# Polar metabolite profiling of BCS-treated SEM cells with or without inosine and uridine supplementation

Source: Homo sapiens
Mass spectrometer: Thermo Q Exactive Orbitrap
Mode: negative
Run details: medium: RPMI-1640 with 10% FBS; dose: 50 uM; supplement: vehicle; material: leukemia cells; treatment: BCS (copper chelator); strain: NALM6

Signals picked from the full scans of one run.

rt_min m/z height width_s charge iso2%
14.38 256.978 3.6e4 15 - -
14.38 330.980 3.6e4 57 - -
14.38 215.986 3.0e4 26 - -
14.38 123.021 2.2e4 18 - -
14.40 305.052 3.9e4 33 - -
14.40 108.023 2.9e4 22 - -
14.40 228.161 2.6e4 19 - -
14.40 209.977 2.3e4 5 - -
14.42 163.016 2.5e4 32 - -
14.42 185.970 2.4e4 7 - -
14.44 129.021 1.5e6 16 - -
14.44 373.042 1.5e5 14 - -
14.44 157.052 3.5e4 57 - -
14.44 169.027 3.3e4 66 - -
14.44 228.000 3.2e4 34 - -
14.44 155.990 3.2e4 22 - -
14.44 137.045 3.0e4 19 - -
14.44 194.047 2.7e4 10 - -
14.46 507.063 6.9e4 37 - -
14.46 124.005 3.1e4 78 - -
14.46 166.052 2.0e4 11 - -
14.46 90.028 2.0e4 11 - -
14.48 175.018 4.8e4 45 - -
14.48 286.912 3.7e4 95 - -
14.48 130.052 2.7e4 56 - -
14.48 206.047 2.5e4 19 - -
14.48 100.012 2.5e4 35 - -
14.48 233.925 2.4e4 41 - -
14.48 114.936 2.3e4 17 - -
14.50 224.057 3.0e4 16 - -
14.50 200.003 2.8e4 17 - -
14.50 293.997 2.8e4 7 - -
14.50 77.970 2.5e4 26 - -
14.52 391.982 2.3e4 25 - -
14.54 383.967 4.2e4 42 - -
14.54 259.921 4.1e4 206 - -
14.54 164.985 3.2e4 112 - -
14.54 151.041 3.0e4 12 - -
14.54 174.938 2.2e4 21 - -
14.56 381.970 2.3e5 26 - -
14.56 273.883 5.6e4 42 - -
14.56 274.881 2.9e4 46 - -
14.58 417.068 5.3e4 73 - -
14.58 442.963 3.7e4 111 - -
14.58 350.861 3.7e4 52 - -
14.58 313.020 2.8e4 14 - -
14.58 468.959 2.7e4 22 - -
14.58 149.037 2.6e4 7 - -
14.60 136.042 3.5e5 285 - -
14.60 356.026 1.3e5 18 - -
14.60 503.981 4.7e4 30 - -
14.60 531.976 3.8e4 14 - -
14.60 201.078 2.3e4 13 - -
14.60 175.088 2.2e4 28 - -
14.62 139.053 3.0e4 39 - -
14.64 127.078 2.1e4 10 - -
14.64 179.047 2.1e4 18 - -
14.66 130.016 3.2e4 58 - -
14.66 428.933 2.6e4 13 - -
14.66 225.005 2.4e4 20 - -
14.68 384.003 2.2e5 17 1 -
14.68 141.021 1.1e5 23 - -
14.68 127.042 3.3e4 52 - -
14.68 301.020 3.1e4 39 - -
14.68 165.032 2.9e4 62 - -
14.68 217.977 2.7e4 37 - -
14.68 368.056 2.5e4 16 - -
14.68 167.019 2.5e4 14 - -
14.70 396.970 1.2e5 23 - -
14.70 218.945 3.6e4 123 - -
14.70 371.975 3.0e4 56 - -
14.70 187.983 3.0e4 18 - -
14.70 173.083 2.9e4 160 - -
14.70 166.024 2.5e4 7 - -
14.70 168.083 2.3e4 7 - -
14.70 200.009 2.1e4 7 - -
14.72 94.984 2.8e4 23 - -
14.72 135.047 2.3e4 12 - -
14.74 136.941 2.9e4 47 - -
14.74 111.030 2.6e4 48 - -
14.74 199.955 2.1e4 18 - -
14.76 229.977 1.5e6 27 1 4
14.76 185.988 5.2e5 31 1 -
14.76 155.990 7.6e4 28 - -
14.76 369.003 6.9e4 18 - -
14.76 336.327 3.5e4 14 - -
14.76 477.052 2.1e4 10 - -
14.78 254.982 6.5e5 16 1 -
14.78 184.026 2.9e4 73 - -
14.78 366.988 2.5e4 10 - -
14.80 80.965 5.6e5 4 - -
14.80 169.099 2.9e4 22 - -
14.80 233.031 2.5e4 17 - -
14.80 179.036 2.1e4 12 - -
14.82 175.019 4.0e4 45 - -
14.82 238.892 2.9e4 22 - -
14.82 395.000 2.9e4 27 - -
14.82 269.131 2.3e4 6 - -
14.84 80.965 6.4e5 18 - -
14.84 123.030 3.3e4 8 - -
14.84 137.045 3.3e4 22 - -
14.84 197.997 3.2e4 33 - -
14.84 258.008 2.8e4 17 - -
14.84 327.875 2.8e4 14 - -
14.84 143.036 2.8e4 34 - -
14.84 198.972 2.4e4 17 - -
14.86 396.970 1.3e5 8 - -
14.86 479.068 4.7e4 40 - -
14.86 260.873 3.2e4 24 - -
14.86 392.863 3.1e4 13 - -
14.86 428.933 2.8e4 7 - -
14.86 102.020 2.8e4 13 - -
14.86 260.918 2.3e4 14 - -
14.86 185.156 2.2e4 13 - -
14.86 313.931 2.2e4 25 - -
14.88 390.031 3.7e4 27 - -
14.88 228.161 2.7e4 12 - -
14.88 126.032 2.4e4 10 - -
14.88 384.961 2.0e4 14 - -
14.90 298.987 3.6e4 28 - -
14.90 150.003 2.6e4 33 - -
14.90 174.014 2.4e4 23 - -
14.90 121.001 2.4e4 18 - -
14.92 230.986 2.7e4 16 - -
14.92 264.899 2.4e4 10 - -
14.92 183.000 2.1e4 17 - -
14.94 129.021 1.2e6 7 - -
14.94 220.937 6.9e4 107 - -
14.94 219.042 3.5e4 81 - -
14.94 176.934 3.5e4 27 - -
14.94 310.902 2.6e4 13 - -
14.94 152.982 2.5e4 37 - -
14.96 378.988 3.0e5 20 1 -
14.96 171.008 3.7e4 11 - -
14.96 108.023 2.0e4 6 - -
14.98 123.021 3.0e4 43 - -
14.98 166.045 2.9e4 27 - -
14.98 151.995 2.6e4 48 - -
14.98 336.869 2.5e4 25 - -
14.98 94.996 2.1e4 14 - -
15.00 169.989 4.4e4 28 - -
15.00 276.932 3.5e4 174 - -
15.00 206.047 2.7e4 30 - -
15.00 200.003 2.7e4 20 - -
15.02 153.993 5.1e4 37 - -
15.02 369.970 2.7e4 18 - -
15.02 261.062 2.4e4 7 - -
15.04 183.972 4.2e4 19 - -
15.04 126.987 4.1e4 35 - -
15.04 127.053 3.4e4 79 - -
15.04 168.980 3.3e4 26 - -
15.04 180.031 3.0e4 14 - -
15.04 198.010 2.7e4 17 - -
15.04 174.964 2.5e4 12 - -
15.06 414.962 7.0e4 16 - -
15.06 410.738 6.5e4 22 - -
15.06 319.970 4.4e4 22 - -
15.06 280.903 4.0e4 71 - -
15.06 170.981 3.8e4 34 - -
15.06 325.911 3.1e4 22 - -
15.06 411.013 3.1e4 20 - -
15.06 324.976 3.0e4 17 - -
15.06 336.328 2.8e4 17 - -
15.06 204.977 2.8e4 17 - -
15.08 410.988 2.2e5 25 1 -
15.08 410.983 1.3e5 29 - -
15.08 410.996 9.3e4 23 - -
15.08 454.923 6.3e4 17 - -
15.08 171.001 3.6e4 43 - -
15.08 269.131 3.3e4 8 - -
15.08 215.986 2.9e4 17 - -
15.08 143.036 2.9e4 7 - -
15.08 166.052 2.8e4 31 - -
15.10 426.955 4.1e5 23 1 10
15.10 508.927 6.3e4 17 - -
15.10 411.175 4.5e4 17 - -
15.10 181.993 3.6e4 40 - -
15.10 211.967 3.6e4 26 - -
15.10 221.083 3.5e4 54 - -
15.10 530.909 3.5e4 22 - -
15.10 216.052 2.1e4 10 - -
15.12 89.024 5.4e5 18 - -
15.12 258.921 1.8e5 249 - -
15.12 822.931 5.0e4 17 - -
15.12 292.982 4.3e4 26 - -
15.12 235.122 3.6e4 71 - -
15.12 108.004 3.3e4 43 - -
15.12 494.916 3.1e4 14 - -
15.12 289.029 2.6e4 7 - -
15.12 102.020 2.5e4 13 - -
15.12 167.019 2.4e4 14 - -
15.14 322.980 2.6e5 33 1 -
15.14 167.977 2.4e5 22 - -
15.14 432.942 1.5e5 22 1 -
15.14 102.742 6.5e4 24 - -
15.14 225.005 3.6e4 19 - -
15.14 312.894 2.7e4 30 - -
15.14 127.078 2.5e4 29 - -
15.14 407.902 2.4e4 11 - -
15.14 238.892 2.1e4 12 - -
15.16 212.974 2.5e5 26 - -
15.16 510.886 7.7e4 23 - -
15.16 410.923 7.7e4 20 - -
15.16 258.008 2.9e4 7 - -
15.16 121.001 2.6e4 12 - -
15.16 144.977 2.4e4 17 - -
15.16 191.025 2.4e4 18 - -
15.16 378.871 2.2e4 13 - -
15.18 414.951 6.2e4 25 - -
15.18 411.004 4.6e4 24 - -
15.18 275.979 4.3e4 23 - -
15.18 488.937 3.9e4 23 - -
15.18 185.119 3.0e4 16 - -
15.18 277.056 2.4e4 7 - -
15.20 290.968 3.1e4 70 - -
15.22 228.999 1.3e5 13 - -
15.22 132.032 3.3e4 16 - -
15.22 198.987 2.8e4 40 - -
15.22 142.052 2.7e4 19 - -
15.24 138.021 6.4e5 58 - -
15.24 76.970 3.7e5 22 - -
15.24 355.042 3.4e4 14 - -
15.24 171.008 2.9e4 18 - -
15.24 150.003 2.9e4 57 - -
15.24 130.052 2.8e4 57 - -
15.24 157.027 2.6e4 8 - -
15.24 176.036 2.1e4 11 - -
15.26 96.960 6.0e5 11 - -
15.26 159.067 2.8e4 47 - -
15.26 281.249 2.5e4 43 - -
15.26 215.986 2.1e4 12 - -
15.28 74.994 7.4e4 292 - -
15.28 170.997 3.6e4 76 - -
15.28 168.083 3.4e4 6 - -
15.28 134.917 3.2e4 26 - -
15.28 152.048 2.7e4 44 - -
15.28 341.109 2.6e4 18 - -
15.30 268.046 6.4e4 23 - -
15.30 187.062 3.6e4 39 - -
15.30 137.045 3.3e4 48 - -
15.30 352.991 2.1e4 16 - -
15.32 175.017 3.6e4 12 - -
15.32 297.883 2.6e4 24 - -
15.32 127.053 2.5e4 18 - -
15.32 139.053 2.3e4 16 - -
15.34 365.994 1.1e5 28 - -
15.34 272.991 8.0e4 17 - -
15.34 336.012 3.1e4 25 - -
15.34 126.906 2.8e4 12 - -
15.36 138.003 5.6e4 35 - -
15.38 184.992 9.5e4 22 - -
15.38 227.998 7.2e4 13 - -
15.38 273.983 4.2e4 12 - -
15.38 169.027 3.1e4 33 - -
15.38 121.001 2.7e4 10 - -
15.38 217.977 2.5e4 13 - -
15.38 336.869 2.4e4 11 - -
15.40 271.987 7.3e5 18 - -
15.40 335.008 2.1e5 27 - -
15.40 245.954 8.6e4 23 - -
15.40 257.925 5.0e4 141 - -
15.40 297.917 2.7e4 16 - -
15.40 141.032 2.5e4 16 - -
15.40 183.001 2.5e4 36 - -
15.42 282.993 4.3e4 81 - -
15.42 175.018 4.0e4 34 - -
15.42 124.005 3.3e4 27 - -
15.42 136.941 3.2e4 82 - -
15.42 363.996 2.8e4 8 - -
15.44 141.003 2.7e5 19 1 -
15.44 206.047 2.9e4 76 - -
15.44 157.052 2.8e4 56 - -
15.44 94.978 2.7e4 11 - -
15.44 197.978 2.7e4 11 - -
15.44 194.988 2.2e4 18 - -
15.47 220.147 3.0e4 7 - -
15.47 277.056 2.9e4 30 - -
15.47 430.864 2.5e4 19 - -
15.47 289.029 2.2e4 15 - -
15.49 175.033 3.7e4 48 - -
15.49 231.993 3.1e4 12 - -
15.49 123.030 2.1e4 11 - -
15.51 444.948 2.4e5 24 1 -
15.51 444.965 6.2e4 12 - -
15.51 408.003 3.3e4 18 - -
15.51 189.042 2.8e4 59 - -
15.51 134.917 2.8e4 68 - -
15.51 593.977 2.6e4 21 - -
15.51 193.025 2.5e4 18 - -
15.51 174.014 2.3e4 16 - -
15.53 389.047 4.7e4 13 - -
15.53 77.970 3.1e4 33 - -
15.53 135.058 2.2e4 17 - -
15.53 168.837 2.2e4 6 - -
15.53 260.918 2.2e4 34 - -
15.53 373.972 2.1e4 10 - -
15.55 288.950 7.0e4 96 - -
15.55 392.863 2.9e4 24 - -
15.55 368.056 2.3e4 21 - -
15.55 239.020 2.2e4 23 - -
15.55 184.026 2.1e4 10 - -
15.57 129.021 1.2e6 10 - -
15.57 390.474 4.9e4 24 - -
15.57 130.016 3.1e4 58 - -
15.57 309.916 3.1e4 76 - -
15.57 333.019 2.9e4 49 - -
15.57 258.008 2.2e4 11 - -
15.59 80.965 6.3e5 18 - -
15.59 89.024 5.2e5 25 - -
15.59 359.026 6.3e4 17 - -
15.59 371.975 3.4e4 86 - -
15.59 446.943 3.3e4 21 - -
15.59 244.987 2.9e4 7 - -
15.59 185.119 2.8e4 8 - -
15.59 259.046 2.6e4 28 - -
15.61 128.012 4.1e4 31 - -
15.61 339.057 2.7e4 10 - -
15.61 153.993 2.5e4 38 - -
15.63 549.932 4.7e4 25 - -
15.63 274.880 2.8e4 13 - -
15.63 513.165 2.1e4 7 - -
15.65 390.982 1.4e5 104 - -
15.65 394.987 5.5e4 16 - -
15.65 143.036 3.1e4 44 - -
15.65 356.976 2.8e4 58 - -
15.67 128.037 1.0e6 59 - -
15.67 779.962 1.8e5 29 1 24
15.67 247.987 9.4e4 25 - -
15.67 328.031 3.4e4 25 - -
15.67 383.047 3.4e4 86 - -
15.67 790.941 3.0e4 11 - -
15.67 197.997 2.9e4 119 - -
15.67 200.003 2.5e4 29 - -
15.67 389.987 2.4e4 17 - -
15.67 98.743 2.1e4 118 - -
15.67 337.042 2.1e4 8 - -
15.69 570.998 9.2e4 67 1 -
15.69 330.980 3.6e4 92 - -
15.69 238.892 2.7e4 24 - -
15.69 244.994 2.4e4 8 - -
15.69 163.053 2.3e4 24 - -
15.69 155.073 2.0e4 12 - -
15.71 389.475 2.3e5 28 - -
15.71 108.023 2.7e4 23 - -
15.71 198.987 2.4e4 6 - -
15.71 169.989 2.2e4 8 - -
15.73 175.033 4.2e4 78 - -
15.73 427.940 3.8e4 79 - -
15.73 184.962 3.3e4 54 - -
15.73 185.970 3.1e4 47 - -
15.73 174.938 2.8e4 30 - -
15.73 181.993 2.7e4 59 - -
15.73 127.053 2.6e4 27 - -
15.73 391.982 2.6e4 12 - -
15.73 135.047 2.5e4 7 - -
15.73 222.916 2.2e4 13 - -
15.73 293.997 2.0e4 11 - -
15.75 352.014 3.1e4 30 - -
15.75 217.977 2.5e4 44 - -
15.75 102.020 2.5e4 28 - -
15.77 298.914 8.5e4 170 - -
15.77 389.975 7.1e4 24 - -
15.77 365.974 6.0e4 23 - -
15.77 350.861 4.6e4 90 - -
15.77 468.959 3.5e4 69 - -
15.77 206.031 2.7e4 107 - -
15.77 450.948 2.6e4 29 - -
15.77 492.865 2.3e4 21 - -
15.79 394.944 4.5e4 54 - -
15.79 385.063 4.1e4 68 - -
15.79 184.026 2.2e4 11 - -
15.81 442.963 6.3e4 81 - -
15.81 277.145 2.5e4 15 - -
15.81 287.953 2.4e4 16 - -
15.81 235.954 2.2e4 18 - -
15.81 186.115 2.1e4 13 - -
15.83 363.977 6.9e5 23 1 -
15.83 405.032 8.7e4 16 - -
15.83 485.134 3.6e4 82 - -
15.83 607.939 2.7e4 17 - -
15.87 80.965 6.2e5 29 - -
15.87 335.902 2.9e4 22 - -
15.89 139.053 2.8e4 21 - -
15.89 395.176 2.2e4 10 - -
15.91 277.943 1.8e5 80 - -
15.91 550.919 4.1e4 90 - -
15.91 309.985 3.7e4 25 - -
15.91 121.001 2.8e4 5 - -
15.91 193.025 2.6e4 74 - -
15.91 391.982 2.5e4 19 - -
15.91 408.981 2.4e4 6 - -
15.91 201.078 2.3e4 7 - -
15.93 336.898 7.8e4 109 - -
15.93 353.975 3.4e4 19 - -
15.93 332.897 2.1e4 11 - -
15.95 358.881 3.9e4 121 - -
15.95 127.041 2.7e4 24 - -
15.95 383.994 2.4e4 5 - -
15.95 163.075 2.2e4 18 - -
15.97 172.831 2.9e4 50 - -
